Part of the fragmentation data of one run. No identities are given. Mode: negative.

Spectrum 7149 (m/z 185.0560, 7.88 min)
# | mass | abundance
:-: | :-: | :-:
1 | 78.9609 | 999
2 | 96.9710 | 167

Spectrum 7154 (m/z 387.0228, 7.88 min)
# | mass | abundance
:-: | :-: | :-:
1 | 59.0122 | 87
2 | 78.9584 | 851
3 | 96.9738 | 437
4 | 128.0334 | 175
5 | 158.9257 | 175
6 | 166.9751 | 87
7 | 171.0063 | 999
8 | 174.9797 | 175
9 | 192.9912 | 175
10 | 200.9340 | 87
11 | 211.0021 | 175
12 | 211.0735 | 87
13 | 226.9391 | 87
14 | 252.9325 | 87
15 | 254.1631 | 87
16 | 272.9522 | 87
17 | 289.0404 | 87
18 | 290.9643 | 175
19 | 290.9810 | 87
20 | 387.0259 | 87

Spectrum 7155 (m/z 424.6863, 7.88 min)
# | mass | abundance
:-: | :-: | :-:
1 | 78.9547 | 46
2 | 78.9622 | 184
3 | 86.0192 | 46
4 | 96.9697 | 92
5 | 99.0535 | 46
6 | 120.0147 | 184
7 | 125.0713 | 46
8 | 127.0860 | 92
9 | 127.0924 | 46
10 | 128.0350 | 999
11 | 136.9603 | 46
12 | 143.0450 | 605
13 | 153.0625 | 46
14 | 158.9257 | 92
15 | 166.9714 | 46
16 | 166.9805 | 46
17 | 169.0605 | 92
18 | 171.0762 | 475
19 | 215.0669 | 92
20 | 231.0449 | 138
21 | 249.0568 | 230
22 | 312.9579 | 138

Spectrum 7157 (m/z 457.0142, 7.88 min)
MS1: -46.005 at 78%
# | mass | abundance
:-: | :-: | :-:
1 | 78.9572 | 999
2 | 96.9752 | 697
3 | 148.9582 | 72
4 | 154.9773 | 145
5 | 166.9769 | 726
6 | 168.9947 | 145
7 | 184.9829 | 290
8 | 198.9927 | 72
9 | 215.0628 | 72
10 | 289.0284 | 217
11 | 301.0400 | 145
12 | 346.0573 | 72
13 | 421.9584 | 72

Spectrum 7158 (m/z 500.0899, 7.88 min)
# | mass | abundance
:-: | :-: | :-:
1 | 78.9572 | 999
2 | 96.9724 | 332
3 | 111.0200 | 199
4 | 140.9820 | 66
5 | 166.9751 | 509
6 | 184.9886 | 66
7 | 185.0574 | 133
8 | 198.9947 | 66
9 | 272.9499 | 66
10 | 288.8995 | 66
11 | 290.0183 | 66
12 | 290.9714 | 66
13 | 300.0461 | 199
14 | 301.0546 | 66
15 | 332.0196 | 66
16 | 332.0912 | 66
17 | 332.1117 | 133
18 | 402.0830 | 133
19 | 402.9738 | 66
20 | 420.0901 | 66
21 | 440.9372 | 66
22 | 482.0395 | 66

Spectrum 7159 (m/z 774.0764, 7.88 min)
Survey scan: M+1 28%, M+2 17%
# | mass | abundance
:-: | :-: | :-:
1 | 290.9619 | 733
2 | 304.0609 | 41
3 | 306.0758 | 76
4 | 482.0981 | 999

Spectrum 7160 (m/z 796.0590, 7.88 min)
# | mass | abundance
:-: | :-: | :-:
1 | 290.9691 | 157
2 | 306.0659 | 41
3 | 312.9479 | 999
4 | 482.1043 | 241
5 | 504.0752 | 99
6 | 584.0237 | 54
7 | 584.0644 | 54
8 | 796.0649 | 276

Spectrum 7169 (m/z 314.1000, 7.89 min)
# | mass | abundance
:-: | :-: | :-:
1 | 78.9572 | 999
2 | 78.9622 | 304
3 | 96.9641 | 203
4 | 111.0052 | 101
5 | 128.0318 | 101
6 | 212.0074 | 203
7 | 212.0177 | 101

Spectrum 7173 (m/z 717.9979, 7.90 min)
# | mass | abundance
:-: | :-: | :-:
1 | 78.9572 | 47
2 | 96.9682 | 94
3 | 184.9905 | 234
4 | 254.0667 | 47
5 | 290.9618 | 47
6 | 300.0436 | 94
7 | 328.0272 | 47
8 | 371.0235 | 47
9 | 389.0408 | 47
10 | 392.9139 | 141
11 | 393.8921 | 47
12 | 393.9200 | 141
13 | 402.9794 | 47
14 | 402.9991 | 94
15 | 403.9927 | 94
16 | 425.9770 | 46
17 | 426.0205 | 999
18 | 427.0100 | 94
19 | 674.1158 | 47
20 | 682.0007 | 47
21 | 699.9549 | 47
22 | 717.9879 | 47

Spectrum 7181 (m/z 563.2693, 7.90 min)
# | mass | abundance
:-: | :-: | :-:
1 | 78.9584 | 599
2 | 96.9696 | 599
3 | 158.9203 | 400
4 | 168.9874 | 200
5 | 194.9657 | 200
6 | 210.9939 | 200
7 | 238.9976 | 400
8 | 241.0090 | 400
9 | 259.0089 | 200
10 | 259.0247 | 799
11 | 272.9429 | 200
12 | 290.9666 | 999
13 | 302.0110 | 200
14 | 305.0269 | 200
15 | 318.9646 | 200
16 | 319.0499 | 200
17 | 323.0253 | 799
18 | 338.9969 | 400
19 | 384.9802 | 400
20 | 399.2029 | 400
21 | 402.9822 | 400
22 | 519.2452 | 400

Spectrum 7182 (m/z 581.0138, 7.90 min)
# | mass | abundance
:-: | :-: | :-:
1 | 78.9597 | 175
2 | 96.9696 | 234
3 | 128.0334 | 58
4 | 159.9991 | 58
5 | 176.9237 | 58
6 | 241.0024 | 175
7 | 259.0225 | 58
8 | 289.0356 | 292
9 | 290.0565 | 58
10 | 290.9714 | 999
11 | 291.9669 | 58
12 | 306.0659 | 117
13 | 307.0770 | 58
14 | 314.8773 | 58
15 | 323.0101 | 58
16 | 323.0253 | 117
17 | 323.0430 | 117
18 | 338.9813 | 234
19 | 402.9794 | 117
20 | 403.0076 | 117
21 | 563.0231 | 58
22 | 581.0222 | 117

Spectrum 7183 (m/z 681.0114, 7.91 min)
# | mass | abundance
:-: | :-: | :-:
1 | 272.0869 | 47
2 | 289.0164 | 47
3 | 290.9738 | 186
4 | 323.0202 | 47
5 | 389.0436 | 999
6 | 444.9560 | 47
7 | 556.9913 | 47
8 | 681.0140 | 47

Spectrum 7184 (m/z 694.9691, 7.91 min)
# | mass | abundance
:-: | :-: | :-:
1 | 389.0353 | 55
2 | 401.7167 | 42
3 | 402.9935 | 999

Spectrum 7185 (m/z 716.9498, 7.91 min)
# | mass | abundance
:-: | :-: | :-:
1 | 290.9642 | 56
2 | 305.0220 | 56
3 | 323.0303 | 56
4 | 392.9111 | 854
5 | 402.9963 | 999
6 | 404.0125 | 56
7 | 424.9770 | 56
8 | 425.0842 | 56
9 | 426.0205 | 223

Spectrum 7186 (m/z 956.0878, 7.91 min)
# | mass | abundance
:-: | :-: | :-:
1 | 392.9000 | 110
2 | 402.9766 | 74
3 | 402.9963 | 37
4 | 403.0161 | 74
5 | 426.0176 | 74
6 | 563.2865 | 37
7 | 611.0432 | 74
8 | 650.0410 | 37
9 | 953.0458 | 37
10 | 956.0977 | 999

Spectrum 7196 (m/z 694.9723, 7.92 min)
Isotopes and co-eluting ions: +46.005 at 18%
# | mass | abundance
:-: | :-: | :-:
1 | 384.9721 | 63
2 | 384.9886 | 42
3 | 402.9966 | 999
4 | 403.9929 | 42
5 | 620.0447 | 63

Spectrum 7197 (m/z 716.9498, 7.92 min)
# | mass | abundance
:-: | :-: | :-:
1 | 290.9572 | 43
2 | 305.0222 | 43
3 | 392.9141 | 626
4 | 402.9909 | 999
5 | 403.9844 | 43
6 | 424.9744 | 64
7 | 426.0149 | 64
8 | 504.9180 | 43
9 | 504.9402 | 43
10 | 620.0342 | 43
11 | 620.0692 | 43

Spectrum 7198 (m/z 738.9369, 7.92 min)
# | mass | abundance
:-: | :-: | :-:
1 | 290.9547 | 89
2 | 312.9456 | 179
3 | 392.9141 | 999
4 | 402.9909 | 893
5 | 414.8822 | 481
6 | 414.8994 | 358
7 | 414.9251 | 89
8 | 426.0294 | 179
9 | 494.8587 | 179
10 | 494.8743 | 268
11 | 508.9105 | 89
12 | 526.9164 | 268
13 | 526.9261 | 179
14 | 640.9452 | 89
15 | 716.9608 | 89
16 | 720.9017 | 89
17 | 720.9394 | 89

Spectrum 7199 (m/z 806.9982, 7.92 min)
# | mass | abundance
:-: | :-: | :-:
1 | 402.9881 | 999
2 | 482.9625 | 51
3 | 806.9890 | 62

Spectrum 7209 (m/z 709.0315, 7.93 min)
# | mass | abundance
:-: | :-: | :-:
1 | 78.9572 | 72
2 | 111.0215 | 72
3 | 158.9222 | 108
4 | 208.9883 | 108
5 | 244.9208 | 108
6 | 272.9616 | 108
7 | 305.0148 | 144
8 | 323.0280 | 264
9 | 384.9831 | 999
10 | 385.9790 | 108
11 | 402.9937 | 722
12 | 464.9486 | 72
13 | 533.0204 | 252
14 | 577.0091 | 372
15 | 629.0764 | 108

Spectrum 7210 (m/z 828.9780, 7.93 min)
# | mass | abundance
:-: | :-: | :-:
1 | 402.9881 | 661
2 | 406.9581 | 111
3 | 504.9370 | 999
4 | 709.0104 | 49

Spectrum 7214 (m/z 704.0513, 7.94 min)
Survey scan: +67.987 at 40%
# | mass | abundance
:-: | :-: | :-:
1 | 305.0244 | 44
2 | 402.9906 | 999
3 | 404.0039 | 44
4 | 444.9500 | 44
5 | 606.0827 | 44
6 | 704.0425 | 44

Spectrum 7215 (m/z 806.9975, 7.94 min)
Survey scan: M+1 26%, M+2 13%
# | mass | abundance
:-: | :-: | :-:
1 | 402.9878 | 999
2 | 482.9436 | 40

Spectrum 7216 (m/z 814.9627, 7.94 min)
# | mass | abundance
:-: | :-: | :-:
1 | 402.9906 | 999
2 | 404.0011 | 60
3 | 410.9730 | 60
4 | 482.9405 | 90
5 | 490.9526 | 600
6 | 490.9838 | 60

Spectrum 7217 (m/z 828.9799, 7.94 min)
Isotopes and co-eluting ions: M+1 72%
# | mass | abundance
:-: | :-: | :-:
1 | 402.9906 | 782
2 | 504.9366 | 999
3 | 828.9783 | 306

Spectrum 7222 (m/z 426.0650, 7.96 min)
# | mass | abundance
:-: | :-: | :-:
1 | 78.9597 | 999
2 | 96.9724 | 51
3 | 134.0472 | 820
4 | 158.9274 | 986
5 | 272.9546 | 197
6 | 328.0451 | 304
7 | 346.0495 | 67
8 | 408.0104 | 250

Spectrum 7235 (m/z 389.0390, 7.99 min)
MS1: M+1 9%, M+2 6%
# | mass | abundance
:-: | :-: | :-:
1 | 78.9597 | 919
2 | 96.9697 | 999
3 | 138.9838 | 59
4 | 139.0500 | 48
5 | 155.0455 | 150
6 | 158.9257 | 96
7 | 167.0459 | 48
8 | 168.9875 | 103
9 | 174.9816 | 102
10 | 183.0445 | 168
11 | 185.0556 | 48
12 | 192.9990 | 127
13 | 272.9569 | 48
14 | 290.9667 | 734
15 | 355.0547 | 48

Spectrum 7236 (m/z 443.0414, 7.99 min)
# | mass | abundance
:-: | :-: | :-:
1 | 57.0375 | 60
2 | 78.9585 | 999
3 | 96.9710 | 316
4 | 97.0389 | 60
5 | 109.0406 | 60
6 | 111.0082 | 121
7 | 137.0343 | 60
8 | 138.9772 | 60
9 | 139.0467 | 60
10 | 150.9836 | 121
11 | 158.9239 | 121
12 | 176.9369 | 121
13 | 184.9848 | 121
14 | 210.9980 | 181
15 | 243.0201 | 121
16 | 243.0355 | 121
17 | 269.0293 | 181
18 | 290.9643 | 241
19 | 323.0128 | 121
20 | 346.0469 | 241
21 | 346.0678 | 402
22 | 411.0103 | 121

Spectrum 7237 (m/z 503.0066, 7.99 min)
# | mass | abundance
:-: | :-: | :-:
1 | 78.9572 | 260
2 | 96.9710 | 159
3 | 111.0186 | 64
4 | 128.0335 | 64
5 | 158.9204 | 324
6 | 174.9779 | 95
7 | 178.8842 | 216
8 | 178.9762 | 64
9 | 200.9320 | 495
10 | 242.8625 | 198
11 | 258.9366 | 159
12 | 259.0158 | 95
13 | 272.9592 | 667
14 | 305.0221 | 262
15 | 323.0279 | 159
16 | 384.9776 | 999
17 | 402.9908 | 619
18 | 404.9989 | 95
19 | 422.9462 | 95
20 | 466.8896 | 127
21 | 467.9864 | 127
22 | 503.0096 | 480

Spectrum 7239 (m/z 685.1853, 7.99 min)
# | mass | abundance
:-: | :-: | :-:
1 | 226.0847 | 96
2 | 254.0757 | 76
3 | 260.0684 | 76
4 | 272.0871 | 647
5 | 304.0511 | 250
6 | 306.0734 | 999
7 | 338.0456 | 770
8 | 338.9789 | 57
9 | 346.1201 | 317
10 | 360.9648 | 119
11 | 378.0995 | 76
12 | 380.1104 | 276
13 | 402.9965 | 480
14 | 412.0792 | 76
15 | 424.9685 | 57
16 | 426.0206 | 76
17 | 565.1425 | 363
18 | 587.0430 | 96
19 | 667.1587 | 96
20 | 685.1898 | 854

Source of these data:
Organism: Homo sapiens
Acquired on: ABI Sciex 6600 TripleTOF
Study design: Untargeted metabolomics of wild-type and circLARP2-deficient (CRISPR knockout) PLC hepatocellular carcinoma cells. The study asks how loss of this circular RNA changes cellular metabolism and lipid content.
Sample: material: Cultured cells; strain: PLC/PRF/5 (PLC) hepatocellular carcinoma cell line; genotype: wild type; chromatography: HILIC; ACQUITY UPLC BEH Amide (100 x 2.1mm,1.7um)
Project: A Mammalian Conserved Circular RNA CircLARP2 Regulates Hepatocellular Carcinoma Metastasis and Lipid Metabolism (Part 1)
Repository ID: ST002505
